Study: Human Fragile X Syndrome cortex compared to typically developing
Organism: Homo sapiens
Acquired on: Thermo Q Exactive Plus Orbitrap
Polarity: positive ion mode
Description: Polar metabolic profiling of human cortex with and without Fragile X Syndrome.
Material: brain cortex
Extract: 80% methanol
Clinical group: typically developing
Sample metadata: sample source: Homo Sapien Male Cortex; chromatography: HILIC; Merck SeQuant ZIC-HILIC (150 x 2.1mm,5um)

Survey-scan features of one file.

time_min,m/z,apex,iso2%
9.89,664.539,2.5e5,-
9.89,447.067,1.7e5,-
9.89,324.059,1.7e5,-
9.89,578.301,1.5e5,-
9.89,278.994,1.3e5,-
9.89,771.708,6.9e4,-
9.91,766.776,3.0e5,-
9.91,122.027,1.9e5,-
9.91,578.552,1.2e5,-
9.91,679.209,8.6e4,-
9.94,712.149,2.0e5,-
9.94,273.037,2.0e5,-
9.94,219.005,1.7e5,-
9.94,933.665,1.5e5,-
9.94,660.629,1.2e5,-
9.94,110.060,7.8e4,-
9.96,710.220,5.1e5,-
9.96,104.116,4.1e5,-
9.96,260.197,3.7e5,-
9.96,313.029,1.1e5,-
9.96,152.071,9.6e4,-
9.96,278.910,9.4e4,-
9.98,276.155,4.3e5,-
9.98,621.569,3.9e5,-
9.98,304.161,2.9e5,-
9.98,766.545,1.6e5,-
9.98,414.884,1.6e5,-
9.98,280.162,1.2e5,-
10.01,287.064,5.9e5,-
10.01,191.066,2.1e5,-
10.01,508.002,1.2e5,-
10.01,373.321,1.1e5,-
10.01,111.075,8.7e4,-
10.01,120.089,7.9e4,-
10.03,176.038,5.1e5,-
10.03,205.082,4.8e5,-
10.03,660.771,1.3e5,-
10.03,214.099,1.3e5,-
10.03,158.027,1.1e5,-
10.03,621.819,1.1e5,-
10.06,301.017,1.7e5,-
10.06,398.993,1.5e5,-
10.06,359.084,1.3e5,-
10.08,274.014,2.2e5,-
10.08,281.030,1.3e5,-
10.08,346.125,1.1e5,-
10.08,89.060,8.7e4,-
10.08,830.505,8.5e4,-
10.08,213.094,7.3e4,-
10.08,481.080,6.5e4,-
10.10,114.128,8.9e4,-
10.10,157.074,7.3e4,-
10.13,244.066,2.3e5,-
10.13,828.422,1.9e5,-
10.13,712.220,9.4e4,-
10.15,291.130,6.2e5,-
10.18,734.594,3.3e5,-
10.18,205.118,2.5e5,-
10.18,621.693,1.8e5,-
10.18,405.009,1.7e5,-
10.18,83.086,7.4e4,-
10.18,103.062,6.7e4,-
10.20,780.316,1.7e5,-
10.20,148.097,1.6e5,-
10.20,132.089,1.1e5,-
10.20,213.160,8.5e4,-
10.20,294.111,5.9e4,-
10.22,364.065,6.1e5,-
10.22,215.154,5.3e5,-
10.22,828.254,2.7e5,-
10.22,538.167,8.0e4,-
10.25,709.647,2.6e5,-
10.25,766.618,2.0e5,-
10.25,182.084,1.4e5,-
10.25,408.161,1.3e5,-
10.25,830.421,1.2e5,-
10.25,124.087,8.5e4,-
10.27,298.052,1.5e5,-
10.27,933.718,1.5e5,-
10.27,465.051,1.1e5,-
10.27,712.503,1.1e5,-
10.27,286.958,8.7e4,-
10.27,95.086,7.7e4,-
10.30,104.113,6.1e5,-
10.30,122.071,1.7e5,-
10.30,711.936,1.6e5,-
10.30,152.057,1.5e5,-
10.30,205.086,1.1e5,-
10.30,172.170,7.9e4,-
10.32,449.077,5.4e5,-
10.32,664.739,1.6e5,-
10.32,309.131,1.0e5,-
10.32,107.071,1.0e5,-
10.32,241.082,8.9e4,-
10.32,210.197,8.0e4,-
10.32,182.165,7.9e4,-
10.34,428.098,4.3e5,-
10.34,631.170,4.0e5,-
10.34,265.112,3.6e5,-
10.34,828.087,1.8e5,-
